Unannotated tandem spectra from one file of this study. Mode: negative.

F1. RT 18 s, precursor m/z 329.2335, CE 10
146.9228 (I=15)
182.8959 (I=24)
190.9273 (I=5)
192.9281 (I=37)
192.9441 (I=11)
262.0014 (I=6)
329.2327 (I=999)

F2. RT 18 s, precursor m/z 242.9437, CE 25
146.9609 (I=999)
174.9558 (I=796)

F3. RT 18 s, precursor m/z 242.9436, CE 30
118.9661 (I=66)
146.9609 (I=999)
174.9558 (I=261)

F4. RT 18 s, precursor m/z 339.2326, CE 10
112.9845 (I=7)
146.9375 (I=16)
190.9276 (I=40)
202.9643 (I=24)
203.0131 (I=11)
203.9358 (I=9)
248.8629 (I=10)
270.7972 (I=6)
270.9909 (I=7)
271.9229 (I=8)
282.8845 (I=14)
294.8660 (I=25)
310.9155 (I=28)
339.2318 (I=999)

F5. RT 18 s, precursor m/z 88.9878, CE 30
60.9930 (I=999)
88.9878 (I=250)

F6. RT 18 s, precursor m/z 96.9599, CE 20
78.9588 (I=87)
79.9571 (I=16)
96.9598 (I=999)

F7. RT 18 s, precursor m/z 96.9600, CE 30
78.9588 (I=119)
79.9571 (I=180)
96.9598 (I=999)

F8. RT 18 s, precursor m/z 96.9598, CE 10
78.9587 (I=49)
96.9597 (I=999)

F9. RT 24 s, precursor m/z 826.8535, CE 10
112.9852 (I=779)
180.9726 (I=217)
248.9600 (I=999)
249.9636 (I=31)
316.9474 (I=884)
317.9508 (I=49)
384.9347 (I=483)
452.9220 (I=251)
520.9094 (I=119)
588.8965 (I=60)

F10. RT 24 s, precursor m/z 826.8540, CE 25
112.9863 (I=999)
180.9736 (I=214)
248.9610 (I=726)
249.9644 (I=35)
316.9483 (I=535)
384.9356 (I=308)
452.9228 (I=202)
520.9099 (I=110)
588.8972 (I=51)

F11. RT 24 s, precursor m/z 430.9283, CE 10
158.9782 (I=161)
226.9657 (I=999)
227.9671 (I=129)
294.9531 (I=908)
295.9545 (I=138)
362.9406 (I=448)
363.9420 (I=75)

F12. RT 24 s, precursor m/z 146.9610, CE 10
102.9485 (I=58)
118.9660 (I=978)
146.9609 (I=999)

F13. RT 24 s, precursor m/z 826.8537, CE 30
112.9858 (I=999)
180.9732 (I=195)
248.9606 (I=662)
316.9481 (I=497)
384.9355 (I=273)
452.9228 (I=148)
520.9100 (I=58)

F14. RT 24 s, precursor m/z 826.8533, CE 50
112.9867 (I=999)
180.9741 (I=124)
248.9614 (I=178)
316.9487 (I=34)

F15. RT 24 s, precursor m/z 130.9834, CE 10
74.9935 (I=49)
86.9936 (I=33)
102.9884 (I=999)
103.9891 (I=46)
130.9833 (I=344)

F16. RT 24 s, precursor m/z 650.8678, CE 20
174.9559 (I=335)
226.9658 (I=30)
242.9433 (I=999)
310.9307 (I=618)
378.9181 (I=404)

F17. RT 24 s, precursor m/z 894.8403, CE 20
112.9857 (I=999)
180.9732 (I=256)
248.9605 (I=899)
249.9641 (I=36)
316.9479 (I=635)
317.9514 (I=34)
384.9353 (I=333)
452.9226 (I=214)
520.9099 (I=128)
588.8973 (I=79)
656.8841 (I=37)

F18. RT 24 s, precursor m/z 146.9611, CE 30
90.9712 (I=653)
118.9660 (I=999)

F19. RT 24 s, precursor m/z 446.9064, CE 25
174.9558 (I=999)
242.9434 (I=296)

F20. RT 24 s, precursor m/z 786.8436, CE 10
112.9844 (I=199)
174.9549 (I=66)
242.9425 (I=175)
248.9595 (I=207)
310.9300 (I=130)
316.9469 (I=145)
378.9174 (I=543)
384.9342 (I=90)
446.9048 (I=205)
514.8921 (I=999)
515.8957 (I=66)
582.8797 (I=274)
650.8671 (I=491)
718.8552 (I=91)

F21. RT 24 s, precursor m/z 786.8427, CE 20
112.9845 (I=54)
174.9550 (I=104)
242.9426 (I=330)
248.9596 (I=37)
310.9301 (I=274)
362.9399 (I=34)
378.9175 (I=999)
379.9209 (I=54)
446.9049 (I=269)
514.8925 (I=95)

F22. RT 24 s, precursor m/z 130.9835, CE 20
74.9937 (I=267)
75.9945 (I=38)
76.9913 (I=37)
102.9886 (I=999)
103.9893 (I=64)

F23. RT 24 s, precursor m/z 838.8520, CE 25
112.9854 (I=204)
158.9783 (I=137)
180.9727 (I=55)
226.9658 (I=999)
227.9670 (I=101)
248.9603 (I=188)
294.9532 (I=932)
295.9549 (I=109)
316.9475 (I=81)
362.9409 (I=548)
363.9426 (I=72)
430.9275 (I=45)

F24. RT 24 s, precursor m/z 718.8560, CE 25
112.9851 (I=39)
174.9556 (I=473)
226.9657 (I=38)
242.9431 (I=999)
243.9467 (I=34)
310.9307 (I=457)
378.9180 (I=182)

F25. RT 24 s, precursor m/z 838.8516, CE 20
112.9855 (I=130)
158.9786 (I=34)
226.9659 (I=373)
227.9669 (I=38)
248.9603 (I=142)
294.9532 (I=704)
295.9547 (I=78)
316.9476 (I=130)
362.9407 (I=999)
363.9423 (I=140)
384.9354 (I=40)
430.9282 (I=281)
431.9290 (I=47)
498.9148 (I=61)

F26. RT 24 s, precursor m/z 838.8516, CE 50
112.9855 (I=167)
130.9835 (I=186)
158.9783 (I=999)
159.9792 (I=83)
226.9658 (I=85)

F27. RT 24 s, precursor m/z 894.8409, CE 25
112.9862 (I=999)
180.9736 (I=231)
248.9609 (I=778)
249.9644 (I=32)
316.9483 (I=546)
384.9357 (I=315)
452.9230 (I=261)
520.9102 (I=164)
588.8974 (I=89)
656.8846 (I=36)

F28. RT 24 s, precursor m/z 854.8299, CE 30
112.9845 (I=116)
174.9550 (I=502)
226.9651 (I=48)
242.9427 (I=999)
248.9597 (I=48)
310.9302 (I=653)
378.9176 (I=530)
446.9051 (I=55)

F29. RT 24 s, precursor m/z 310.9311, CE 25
146.9607 (I=114)
174.9556 (I=999)

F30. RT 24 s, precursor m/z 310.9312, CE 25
146.9613 (I=151)
174.9561 (I=999)

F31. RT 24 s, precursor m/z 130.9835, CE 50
74.9938 (I=999)
75.9946 (I=61)
102.9886 (I=44)

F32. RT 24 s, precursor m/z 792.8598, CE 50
112.9860 (I=999)
180.9735 (I=85)
248.9610 (I=58)

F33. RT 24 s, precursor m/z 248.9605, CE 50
84.9907 (I=562)
112.9855 (I=999)

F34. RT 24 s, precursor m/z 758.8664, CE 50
112.9862 (I=999)
180.9736 (I=101)
248.9610 (I=129)

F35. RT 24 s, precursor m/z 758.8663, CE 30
112.9860 (I=999)
180.9734 (I=198)
248.9608 (I=687)
316.9481 (I=476)
384.9355 (I=228)
452.9228 (I=97)
520.9099 (I=30)

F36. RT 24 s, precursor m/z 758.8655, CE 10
112.9852 (I=746)
180.9726 (I=212)
248.9600 (I=999)
249.9634 (I=45)
316.9473 (I=873)
317.9507 (I=46)
384.9346 (I=502)
452.9219 (I=291)
520.9093 (I=151)
588.8966 (I=75)
656.8837 (I=31)

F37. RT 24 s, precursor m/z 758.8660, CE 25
112.9860 (I=999)
180.9734 (I=219)
248.9607 (I=798)
249.9641 (I=38)
316.9480 (I=584)
317.9515 (I=32)
384.9353 (I=338)
452.9225 (I=198)
520.9097 (I=89)
588.8971 (I=31)

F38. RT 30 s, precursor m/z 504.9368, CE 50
97.0122 (I=487)
112.9859 (I=999)

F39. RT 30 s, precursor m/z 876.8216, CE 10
112.9863 (I=632)
180.9737 (I=185)
248.9609 (I=789)
316.9482 (I=750)
384.9355 (I=409)
452.9226 (I=683)
468.8962 (I=93)
520.9098 (I=454)
588.8969 (I=999)
604.8710 (I=370)
656.8842 (I=350)
672.8578 (I=122)
724.8714 (I=203)
740.8451 (I=239)

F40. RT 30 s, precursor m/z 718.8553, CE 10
112.9849 (I=63)
242.9428 (I=80)
248.9598 (I=38)
310.9302 (I=165)
316.9473 (I=32)
378.9176 (I=373)
430.9277 (I=32)
446.9049 (I=999)
447.9082 (I=59)
514.8923 (I=380)
582.8801 (I=331)

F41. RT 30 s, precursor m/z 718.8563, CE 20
112.9853 (I=60)
174.9558 (I=300)
226.9658 (I=42)
242.9433 (I=999)
243.9468 (I=32)
294.9532 (I=38)
310.9308 (I=982)
311.9342 (I=41)
362.9408 (I=34)
378.9182 (I=966)
379.9216 (I=52)
446.9056 (I=129)

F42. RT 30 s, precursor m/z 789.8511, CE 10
112.9847 (I=917)
174.9550 (I=87)
180.9721 (I=236)
226.9650 (I=84)
242.9426 (I=213)
248.9596 (I=999)
310.9301 (I=142)
316.9470 (I=812)
362.9399 (I=74)
378.9174 (I=280)
384.9344 (I=420)
446.9049 (I=101)
452.9218 (I=201)
520.9091 (I=93)

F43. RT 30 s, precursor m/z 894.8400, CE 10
112.9850 (I=745)
180.9724 (I=220)
248.9599 (I=999)
249.9634 (I=41)
316.9472 (I=901)
317.9507 (I=46)
384.9346 (I=479)
452.9219 (I=260)
520.9092 (I=122)
588.8965 (I=52)

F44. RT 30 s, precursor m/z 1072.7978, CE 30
112.9862 (I=999)
180.9735 (I=153)
248.9610 (I=435)
316.9483 (I=242)
384.9356 (I=138)
452.9230 (I=84)
520.9104 (I=45)

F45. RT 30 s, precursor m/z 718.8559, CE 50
146.9614 (I=124)
158.9787 (I=32)
174.9562 (I=999)

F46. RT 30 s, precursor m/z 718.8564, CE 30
112.9855 (I=49)
174.9560 (I=888)
226.9661 (I=47)
242.9435 (I=999)
243.9470 (I=34)
310.9310 (I=215)
446.8752 (I=32)

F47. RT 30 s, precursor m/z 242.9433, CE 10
174.9555 (I=999)

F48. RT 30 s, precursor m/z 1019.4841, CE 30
112.9865 (I=999)
158.9790 (I=32)
180.9738 (I=148)
226.9666 (I=39)
248.9611 (I=403)
316.9484 (I=191)
384.9358 (I=77)
452.9231 (I=39)

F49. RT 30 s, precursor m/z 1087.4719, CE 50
112.9869 (I=999)
158.9797 (I=65)
180.9742 (I=105)
226.9670 (I=43)
248.9616 (I=292)
316.9488 (I=195)
384.9361 (I=98)
452.9235 (I=40)

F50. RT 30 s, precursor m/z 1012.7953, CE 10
112.9854 (I=688)
180.9729 (I=223)
248.9603 (I=999)
316.9477 (I=958)
384.9350 (I=434)
452.9222 (I=275)
520.9098 (I=132)
588.8971 (I=158)
656.8854 (I=63)
724.8719 (I=120)
740.8460 (I=76)
792.8603 (I=67)
860.8478 (I=58)
876.8188 (I=113)

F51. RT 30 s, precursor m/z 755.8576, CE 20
112.9845 (I=999)
174.9550 (I=241)
180.9720 (I=213)
242.9426 (I=333)
248.9596 (I=839)
310.9301 (I=194)
316.9470 (I=592)
349.0596 (I=99)
378.9175 (I=312)
384.9345 (I=320)
417.0471 (I=81)
446.9048 (I=110)
452.9220 (I=117)
514.8923 (I=72)

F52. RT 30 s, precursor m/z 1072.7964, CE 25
112.9873 (I=999)
180.9745 (I=196)
248.9619 (I=573)
316.9491 (I=321)
384.9364 (I=147)
452.9236 (I=83)
520.9107 (I=50)

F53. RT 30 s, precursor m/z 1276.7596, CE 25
112.9854 (I=999)
180.9729 (I=241)
248.9603 (I=762)
316.9477 (I=483)
384.9351 (I=183)
452.9223 (I=108)
520.9095 (I=57)

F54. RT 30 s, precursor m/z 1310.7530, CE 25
112.9854 (I=999)
180.9728 (I=233)
248.9603 (I=786)
249.9639 (I=31)
316.9477 (I=492)
384.9350 (I=197)
452.9221 (I=109)
520.9089 (I=53)

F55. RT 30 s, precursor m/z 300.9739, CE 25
96.0111 (I=38)
97.0119 (I=909)
112.9856 (I=999)
164.9992 (I=54)

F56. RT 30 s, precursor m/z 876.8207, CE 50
112.9858 (I=999)
180.9734 (I=45)

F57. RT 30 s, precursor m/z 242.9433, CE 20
146.9608 (I=316)
174.9557 (I=999)
175.9591 (I=30)

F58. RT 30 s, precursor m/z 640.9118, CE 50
97.0124 (I=301)
112.9861 (I=999)
232.9224 (I=32)

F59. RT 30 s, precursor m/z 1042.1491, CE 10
112.9849 (I=999)
180.9723 (I=187)
248.9598 (I=602)
316.9470 (I=346)
384.9347 (I=123)
452.9226 (I=31)

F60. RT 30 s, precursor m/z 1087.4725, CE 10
112.9865 (I=999)
180.9739 (I=271)
248.9612 (I=834)
249.9644 (I=36)
316.9486 (I=552)
362.9411 (I=36)
384.9358 (I=196)
452.9226 (I=92)
520.9098 (I=35)

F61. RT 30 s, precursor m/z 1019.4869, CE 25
112.9862 (I=999)
158.9791 (I=78)
180.9735 (I=154)
226.9665 (I=115)
248.9610 (I=468)
294.9538 (I=42)
316.9484 (I=240)
362.9413 (I=34)
384.9357 (I=89)

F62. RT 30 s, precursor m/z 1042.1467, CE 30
112.9868 (I=999)
180.9741 (I=135)
248.9615 (I=372)
316.9487 (I=170)
362.9416 (I=55)
384.9361 (I=66)

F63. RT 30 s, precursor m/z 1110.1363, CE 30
112.9855 (I=999)
180.9730 (I=135)
248.9604 (I=369)
316.9477 (I=170)
384.9352 (I=67)

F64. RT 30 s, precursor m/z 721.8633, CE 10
112.9844 (I=920)
174.9549 (I=126)
180.9719 (I=220)
242.9425 (I=276)
248.9595 (I=999)
310.9300 (I=195)
316.9469 (I=798)
378.9175 (I=369)
384.9345 (I=456)
446.9048 (I=144)
452.9219 (I=229)
514.8926 (I=92)
520.9092 (I=103)
586.8760 (I=70)

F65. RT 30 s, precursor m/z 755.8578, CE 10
112.9844 (I=852)
174.9549 (I=124)
180.9719 (I=214)
226.9649 (I=64)
242.9425 (I=217)
248.9595 (I=999)
310.9300 (I=169)
316.9469 (I=792)
362.9400 (I=60)
378.9174 (I=300)
384.9344 (I=500)
446.9049 (I=105)
452.9219 (I=244)
520.9091 (I=115)

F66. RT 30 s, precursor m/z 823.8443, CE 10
112.9844 (I=899)
174.9549 (I=100)
180.9718 (I=219)
226.9649 (I=75)
242.9425 (I=204)
248.9594 (I=999)
310.9298 (I=141)
316.9468 (I=799)
362.9398 (I=75)
378.9173 (I=276)
384.9343 (I=421)
446.9048 (I=93)
452.9217 (I=210)
520.9091 (I=88)

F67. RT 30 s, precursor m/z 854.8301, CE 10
112.9844 (I=834)
174.9549 (I=201)
180.9718 (I=194)
242.9425 (I=426)
248.9595 (I=806)
310.9299 (I=364)
316.9468 (I=648)
378.9172 (I=666)
384.9344 (I=300)
446.9047 (I=462)
514.8922 (I=313)
582.8796 (I=999)
650.8670 (I=276)
718.8544 (I=717)

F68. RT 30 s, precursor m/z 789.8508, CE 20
112.9844 (I=999)
174.9549 (I=245)
180.9719 (I=192)
226.9649 (I=74)
242.9425 (I=354)
248.9595 (I=702)
310.9299 (I=204)
316.9469 (I=443)
378.9175 (I=310)
382.9103 (I=93)
384.9344 (I=210)
446.9049 (I=112)
452.9218 (I=98)
514.8922 (I=67)

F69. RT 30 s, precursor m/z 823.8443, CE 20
112.9844 (I=999)
174.9549 (I=215)
180.9719 (I=201)
226.9649 (I=70)
242.9425 (I=282)
248.9595 (I=730)
310.9300 (I=156)
316.9469 (I=494)
378.9174 (I=228)
384.9344 (I=261)
417.0471 (I=46)
446.9048 (I=83)
452.9218 (I=120)
514.8922 (I=53)

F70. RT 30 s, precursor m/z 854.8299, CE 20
112.9844 (I=156)
174.9549 (I=134)
226.9649 (I=37)
242.9425 (I=347)
248.9595 (I=97)
310.9300 (I=422)
316.9470 (I=63)
362.9400 (I=51)
378.9175 (I=999)
379.9208 (I=38)
446.9049 (I=646)
447.9084 (I=31)
514.8922 (I=250)
582.8800 (I=57)

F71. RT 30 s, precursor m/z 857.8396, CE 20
112.9843 (I=999)
158.9773 (I=40)
174.9548 (I=217)
180.9717 (I=189)
226.9648 (I=77)
242.9424 (I=281)
248.9594 (I=649)
310.9299 (I=158)
316.9468 (I=381)
378.9173 (I=214)
384.9343 (I=189)
446.9048 (I=81)
452.9218 (I=80)
514.8922 (I=48)

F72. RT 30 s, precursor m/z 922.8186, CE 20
112.9843 (I=277)
174.9548 (I=159)
180.9718 (I=47)
226.9648 (I=54)
242.9424 (I=325)
248.9594 (I=157)
310.9299 (I=241)
316.9468 (I=97)
362.9399 (I=60)
378.9173 (I=999)
379.9208 (I=44)
446.9047 (I=420)
514.8921 (I=336)
582.8799 (I=95)

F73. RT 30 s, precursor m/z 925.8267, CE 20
112.9843 (I=999)
158.9773 (I=42)
174.9549 (I=185)
180.9718 (I=190)
226.9649 (I=70)
242.9425 (I=246)
248.9594 (I=639)
310.9299 (I=128)
316.9468 (I=361)
378.9173 (I=180)
384.9343 (I=165)
446.9050 (I=57)
452.9219 (I=69)
514.8918 (I=39)

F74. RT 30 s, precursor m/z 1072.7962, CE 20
112.9853 (I=999)
180.9728 (I=239)
248.9602 (I=821)
316.9476 (I=539)
384.9348 (I=222)
452.9223 (I=102)
520.9099 (I=52)

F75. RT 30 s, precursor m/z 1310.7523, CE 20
112.9854 (I=999)
180.9729 (I=277)
248.9603 (I=982)
249.9638 (I=36)
316.9477 (I=749)
317.9511 (I=33)
384.9350 (I=310)
452.9222 (I=163)
520.9098 (I=74)
588.8978 (I=30)

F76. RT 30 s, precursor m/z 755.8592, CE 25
112.9844 (I=999)
174.9549 (I=305)
180.9719 (I=198)
242.9425 (I=383)
248.9595 (I=703)
310.9299 (I=213)
316.9469 (I=433)
349.0596 (I=100)
378.9173 (I=334)
384.9343 (I=185)
417.0469 (I=55)
446.9048 (I=104)
452.9219 (I=72)
514.8922 (I=53)

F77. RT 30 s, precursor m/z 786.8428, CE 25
112.9844 (I=78)
174.9549 (I=384)
226.9649 (I=35)
242.9425 (I=990)
243.9459 (I=33)
248.9595 (I=42)
310.9300 (I=728)
311.9335 (I=31)
362.9400 (I=32)
378.9175 (I=999)
379.9208 (I=55)
446.9049 (I=149)

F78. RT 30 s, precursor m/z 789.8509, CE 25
112.9843 (I=999)
174.9548 (I=349)
180.9717 (I=174)
226.9648 (I=67)
242.9424 (I=442)
248.9594 (I=576)
310.9298 (I=237)
314.9321 (I=69)
316.9468 (I=345)
378.9173 (I=348)
384.9342 (I=164)
446.9047 (I=121)
452.9217 (I=73)
514.8922 (I=68)

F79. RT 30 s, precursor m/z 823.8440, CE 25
112.9843 (I=999)
174.9548 (I=277)
180.9717 (I=182)
226.9648 (I=59)
242.9424 (I=328)
248.9594 (I=631)
310.9298 (I=174)
316.9468 (I=410)
378.9173 (I=281)
384.9343 (I=184)
417.0470 (I=43)
446.9048 (I=107)
452.9219 (I=79)
514.8922 (I=58)

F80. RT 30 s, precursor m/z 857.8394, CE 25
112.9843 (I=999)
158.9772 (I=47)
174.9547 (I=300)
180.9717 (I=183)
226.9647 (I=66)
242.9423 (I=342)
248.9594 (I=526)
310.9298 (I=186)
316.9468 (I=319)
378.9173 (I=282)
384.9343 (I=148)
446.9049 (I=101)
452.9217 (I=67)
514.8922 (I=63)

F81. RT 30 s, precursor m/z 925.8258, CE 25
112.9841 (I=999)
158.9771 (I=46)
174.9547 (I=257)
180.9715 (I=173)
226.9647 (I=63)
242.9423 (I=270)
248.9592 (I=497)
310.9297 (I=138)
316.9466 (I=270)
378.9171 (I=193)
384.9342 (I=129)
446.9047 (I=70)
452.9217 (I=64)
514.8920 (I=53)

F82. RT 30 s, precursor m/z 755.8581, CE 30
112.9846 (I=999)
158.9775 (I=38)
174.9551 (I=368)
180.9720 (I=176)
213.0847 (I=59)
226.9651 (I=36)
242.9427 (I=418)
248.9597 (I=547)
310.9302 (I=220)
316.9470 (I=261)
349.0598 (I=60)
378.9176 (I=285)
384.9346 (I=90)
446.9051 (I=69)

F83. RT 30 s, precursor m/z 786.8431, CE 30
112.9846 (I=63)
174.9552 (I=526)
226.9653 (I=34)
242.9428 (I=999)
243.9462 (I=34)
310.9304 (I=516)
378.9178 (I=286)

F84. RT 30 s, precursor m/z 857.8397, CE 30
112.9845 (I=999)
158.9774 (I=59)
174.9550 (I=402)
180.9719 (I=150)
226.9650 (I=64)
242.9426 (I=414)
248.9596 (I=450)
310.9300 (I=224)
316.9470 (I=260)
378.9175 (I=310)
384.9345 (I=120)
446.9049 (I=106)
452.9219 (I=53)
514.8925 (I=51)

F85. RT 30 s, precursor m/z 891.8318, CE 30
112.9844 (I=999)
158.9774 (I=54)
174.9549 (I=324)
180.9719 (I=161)
226.9649 (I=49)
242.9425 (I=316)
248.9595 (I=475)
310.9300 (I=158)
316.9469 (I=270)
378.9175 (I=255)
384.9344 (I=123)
446.9049 (I=92)
452.9221 (I=51)
514.8924 (I=48)

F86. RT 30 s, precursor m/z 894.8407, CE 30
112.9853 (I=999)
180.9726 (I=192)
248.9600 (I=591)
316.9473 (I=451)
384.9346 (I=256)
452.9221 (I=132)
520.9090 (I=67)

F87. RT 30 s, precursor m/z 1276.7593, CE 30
112.9854 (I=999)
180.9728 (I=202)
248.9602 (I=592)
316.9477 (I=336)
384.9350 (I=139)
452.9222 (I=105)
520.9095 (I=64)
588.8974 (I=45)

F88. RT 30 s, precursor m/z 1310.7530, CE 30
112.9854 (I=999)
180.9729 (I=197)
248.9603 (I=576)
316.9477 (I=331)
384.9350 (I=140)
452.9222 (I=88)
520.9097 (I=54)
588.8972 (I=35)

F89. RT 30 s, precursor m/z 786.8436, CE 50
112.9850 (I=32)
174.9555 (I=999)
242.9433 (I=140)

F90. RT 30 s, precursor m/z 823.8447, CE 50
112.9849 (I=999)
146.9606 (I=65)
158.9780 (I=70)
174.9554 (I=965)
175.9589 (I=30)
180.9724 (I=82)
213.0851 (I=53)
242.9430 (I=371)
248.9601 (I=99)
310.9306 (I=67)

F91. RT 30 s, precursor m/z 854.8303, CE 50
112.9849 (I=54)
146.9605 (I=33)
158.9780 (I=32)
174.9554 (I=999)
242.9431 (I=187)
304.9136 (I=33)

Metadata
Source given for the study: Homo sapiens
Data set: Recurrent unidentified spectra of human plasma (consensus spectra)
